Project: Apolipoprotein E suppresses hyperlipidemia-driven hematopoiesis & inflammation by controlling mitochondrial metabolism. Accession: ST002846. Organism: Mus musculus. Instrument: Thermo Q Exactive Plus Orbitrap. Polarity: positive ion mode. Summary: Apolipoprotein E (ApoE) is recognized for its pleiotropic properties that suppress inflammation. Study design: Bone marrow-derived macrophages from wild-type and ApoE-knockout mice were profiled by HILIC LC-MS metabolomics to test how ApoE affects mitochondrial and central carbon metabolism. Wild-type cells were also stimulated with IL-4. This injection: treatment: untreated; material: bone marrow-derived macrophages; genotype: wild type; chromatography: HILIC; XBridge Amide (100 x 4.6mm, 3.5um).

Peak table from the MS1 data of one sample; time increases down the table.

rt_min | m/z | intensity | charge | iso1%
4.56 | 240.866 | 3.6e5 | - | -
4.56 | 215.128 | 3.5e5 | - | -
4.56 | 114.066 | 2.7e5 | - | -
4.56 | 155.070 | 2.4e5 | - | -
4.56 | 228.196 | 1.6e5 | - | -
4.56 | 426.795 | 1.6e5 | - | -
4.56 | 226.890 | 1.1e5 | - | -
4.56 | 378.873 | 6.5e4 | - | -
4.56 | 183.101 | 6.3e4 | - | -
4.56 | 338.145 | 6.1e4 | - | -
4.56 | 596.749 | 5.4e4 | - | -
4.56 | 171.101 | 5.2e4 | - | -
4.59 | 123.941 | 1.2e6 | - | -
4.59 | 404.206 | 6.8e5 | - | -
4.59 | 208.918 | 4.5e5 | - | -
4.59 | 310.131 | 3.0e5 | - | -
4.59 | 67.042 | 2.9e5 | - | -
4.59 | 282.191 | 2.4e5 | - | -
4.59 | 97.076 | 2.2e5 | - | -
4.59 | 370.243 | 2.1e5 | - | -
4.59 | 120.056 | 2.1e5 | - | -
4.59 | 238.165 | 1.9e5 | - | -
4.59 | 253.084 | 1.9e5 | - | -
4.59 | 293.896 | 1.8e5 | - | -
4.59 | 189.057 | 1.7e5 | - | -
4.59 | 126.077 | 1.7e5 | - | -
4.59 | 394.847 | 1.5e5 | - | -
4.59 | 110.071 | 1.4e5 | - | -
4.59 | 112.062 | 1.3e5 | - | -
4.59 | 127.073 | 1.2e5 | - | -
4.59 | 511.772 | 1.2e5 | - | -
4.59 | 316.211 | 1.1e5 | - | -
4.59 | 414.269 | 1.1e5 | - | -
4.59 | 134.071 | 1.1e5 | - | -
4.59 | 96.056 | 1.0e5 | - | -
4.59 | 213.148 | 9.9e4 | - | -
4.59 | 260.149 | 9.9e4 | - | -
4.59 | 297.146 | 7.8e4 | - | -
4.59 | 73.076 | 6.3e4 | - | -
4.59 | 287.221 | 6.3e4 | - | -
4.59 | 338.162 | 6.1e4 | - | -
4.59 | 290.232 | 5.8e4 | - | -
4.59 | 117.074 | 5.4e4 | - | -
4.62 | 201.112 | 2.5e5 | - | -
4.62 | 116.107 | 1.7e5 | - | -
4.62 | 100.076 | 1.6e5 | - | -
4.62 | 302.196 | 1.4e5 | - | -
4.62 | 111.055 | 1.3e5 | - | -
4.62 | 234.133 | 1.1e5 | - | -
4.62 | 324.147 | 8.4e4 | - | -
4.62 | 207.124 | 8.0e4 | - | -
4.62 | 293.105 | 7.2e4 | - | -
4.62 | 135.066 | 6.6e4 | - | -
4.62 | 293.190 | 6.2e4 | - | -
4.62 | 198.112 | 6.0e4 | - | -
4.62 | 444.331 | 5.7e4 | - | -
4.62 | 352.161 | 5.2e4 | - | -
4.62 | 210.133 | 4.7e4 | - | -
4.65 | 218.138 | 2.4e5 | - | -
4.65 | 223.094 | 8.5e4 | - | -
4.65 | 242.864 | 8.0e4 | - | -
4.65 | 399.250 | 7.1e4 | - | -
4.65 | 127.075 | 5.2e4 | - | -
4.68 | 355.063 | 5.3e4 | - | -
4.68 | 268.131 | 5.1e4 | - | -
4.68 | 200.164 | 4.7e4 | - | -
4.71 | 210.052 | 1.7e5 | - | -
4.71 | 239.068 | 1.4e5 | - | -
4.71 | 164.967 | 1.4e5 | - | -
4.71 | 434.312 | 1.3e5 | - | -
4.71 | 100.112 | 1.2e5 | - | -
4.71 | 111.066 | 1.2e5 | - | -
4.71 | 123.092 | 7.2e4 | - | -
4.71 | 166.097 | 6.3e4 | - | -
4.71 | 149.082 | 6.2e4 | - | -
4.71 | 488.357 | 5.9e4 | - | -
4.71 | 332.331 | 5.4e4 | - | -
4.71 | 230.150 | 5.4e4 | - | -
4.71 | 317.170 | 5.4e4 | - | -
4.71 | 236.164 | 4.9e4 | - | -
4.73 | 148.993 | 2.7e5 | - | -
4.73 | 326.217 | 2.3e5 | - | -
4.73 | 111.092 | 1.4e5 | - | -
4.73 | 237.110 | 1.3e5 | - | -
4.73 | 84.057 | 1.3e5 | - | -
4.73 | 259.165 | 1.3e5 | - | -
4.73 | 218.175 | 9.6e4 | - | -
4.73 | 724.526 | 8.9e4 | - | -
4.73 | 109.076 | 8.3e4 | - | -
4.73 | 279.156 | 7.0e4 | - | -
4.73 | 299.196 | 5.0e4 | - | -
4.73 | 170.117 | 5.0e4 | - | -
4.76 | 79.029 | 5.7e5 | - | -
4.76 | 351.158 | 3.9e5 | - | -
4.76 | 273.181 | 3.0e5 | - | -
4.76 | 301.187 | 1.9e5 | - | -
4.76 | 315.227 | 1.7e5 | - | -
4.76 | 267.145 | 1.4e5 | - | -
4.76 | 194.079 | 1.3e5 | - | -
4.76 | 301.176 | 1.1e5 | - | -
4.76 | 359.253 | 8.6e4 | - | -
4.76 | 343.222 | 7.9e4 | - | -
4.76 | 314.171 | 7.7e4 | - | -
4.76 | 80.049 | 7.5e4 | - | -
4.76 | 374.362 | 7.4e4 | - | -
4.76 | 230.248 | 5.9e4 | - | -
4.76 | 359.217 | 5.6e4 | - | -
4.76 | 358.367 | 5.6e4 | - | -
4.76 | 304.300 | 5.2e4 | - | -
4.76 | 331.186 | 5.0e4 | - | -
4.79 | 346.331 | 2.9e5 | 1 | 23
4.79 | 445.233 | 1.9e5 | 1 | 33
4.79 | 329.207 | 1.6e5 | - | -
4.79 | 808.582 | 8.9e4 | 1 | 51
4.79 | 357.238 | 8.8e4 | - | -
4.79 | 158.165 | 8.7e4 | - | -
4.79 | 786.598 | 8.4e4 | 1 | 60
4.79 | 372.347 | 6.7e4 | - | -
4.79 | 286.249 | 6.3e4 | - | -
4.79 | 482.020 | 5.9e4 | - | -
4.79 | 82.042 | 4.8e4 | - | -
4.82 | 345.201 | 8.4e4 | - | -
4.82 | 228.268 | 6.5e4 | - | -
4.91 | 108.056 | 4.6e4 | - | -
4.94 | 768.586 | 1.1e5 | - | -
4.94 | 365.157 | 1.0e5 | 1 | 37
4.94 | 794.603 | 9.4e4 | - | -
4.94 | 409.183 | 8.5e4 | - | -
4.94 | 349.183 | 8.1e4 | - | -
4.94 | 453.209 | 7.8e4 | - | -
4.94 | 811.601 | 6.8e4 | - | -
4.94 | 393.209 | 6.6e4 | - | -
4.94 | 270.316 | 5.8e4 | - | -
4.94 | 153.090 | 5.5e4 | - | -
4.94 | 497.235 | 4.9e4 | - | -
4.96 | 197.873 | 6.5e4 | - | -
4.96 | 181.899 | 6.4e4 | - | -
4.96 | 282.851 | 5.1e4 | - | -
4.96 | 217.129 | 4.9e4 | - | -
4.96 | 298.825 | 4.6e4 | - | -
5.02 | 94.053 | 2.8e5 | - | -
5.02 | 133.076 | 6.1e4 | - | -
5.05 | 782.567 | 1.3e5 | 1 | 58
5.05 | 810.598 | 1.2e5 | - | -
5.05 | 84.057 | 1.1e5 | - | -
5.05 | 265.141 | 1.0e5 | - | -
5.05 | 750.541 | 4.7e4 | - | -
5.05 | 795.606 | 4.6e4 | - | -
5.05 | 758.566 | 4.6e4 | - | -
5.08 | 760.582 | 1.8e5 | 1 | 47
5.08 | 282.146 | 1.3e5 | - | -
5.08 | 267.120 | 1.0e5 | - | -
5.08 | 400.342 | 7.9e4 | - | -
5.08 | 732.552 | 6.8e4 | - | -
5.08 | 769.590 | 6.5e4 | - | -
5.08 | 309.110 | 5.2e4 | - | -
5.19 | 176.071 | 5.0e4 | - | -
5.22 | 81.988 | 4.1e5 | - | -
5.22 | 112.896 | 3.8e5 | - | -
5.22 | 266.173 | 1.9e5 | - | -
5.22 | 114.893 | 1.1e5 | - | -
5.22 | 121.974 | 6.4e4 | - | -
5.22 | 235.034 | 5.1e4 | - | -
5.22 | 282.093 | 4.7e4 | - | -
5.25 | 217.081 | 3.0e5 | 1 | 11
5.25 | 331.061 | 1.3e5 | - | -
5.25 | 96.064 | 9.9e4 | - | -
5.25 | 267.006 | 7.6e4 | - | -
5.25 | 286.310 | 7.6e4 | - | -
5.25 | 373.061 | 7.1e4 | - | -
5.25 | 161.993 | 5.8e4 | - | -
5.25 | 357.087 | 5.7e4 | - | -
5.25 | 314.341 | 5.3e4 | - | -
5.25 | 243.099 | 5.1e4 | - | -
5.25 | 245.115 | 4.6e4 | - | -
5.28 | 171.085 | 1.2e6 | 1 | 6
5.28 | 152.071 | 5.8e5 | - | -
5.28 | 233.055 | 4.4e5 | 1 | 12
5.28 | 170.073 | 1.2e5 | - | -
5.28 | 303.097 | 6.9e4 | - | -
5.28 | 208.162 | 5.9e4 | - | -
5.28 | 161.092 | 5.3e4 | - | -
5.28 | 81.042 | 5.1e4 | - | -
5.28 | 336.109 | 4.8e4 | - | -
5.31 | 812.542 | 1.3e5 | 1 | 58
5.31 | 84.057 | 1.1e5 | - | -
5.31 | 838.556 | 1.0e5 | 1 | 47
5.31 | 836.541 | 1.0e5 | 1 | 61
5.31 | 315.087 | 7.4e4 | - | -
5.31 | 703.573 | 5.9e4 | - | -
5.31 | 840.570 | 5.7e4 | - | -
5.31 | 372.310 | 5.0e4 | - | -
5.31 | 289.081 | 4.6e4 | - | -
5.33 | 249.029 | 1.7e5 | - | -
5.33 | 134.060 | 1.1e5 | - | -
5.33 | 170.074 | 1.0e5 | - | -
5.36 | 80.993 | 1.0e5 | - | -
5.36 | 295.094 | 7.2e4 | - | -
5.36 | 153.074 | 5.7e4 | - | -
5.36 | 788.541 | 5.6e4 | - | -
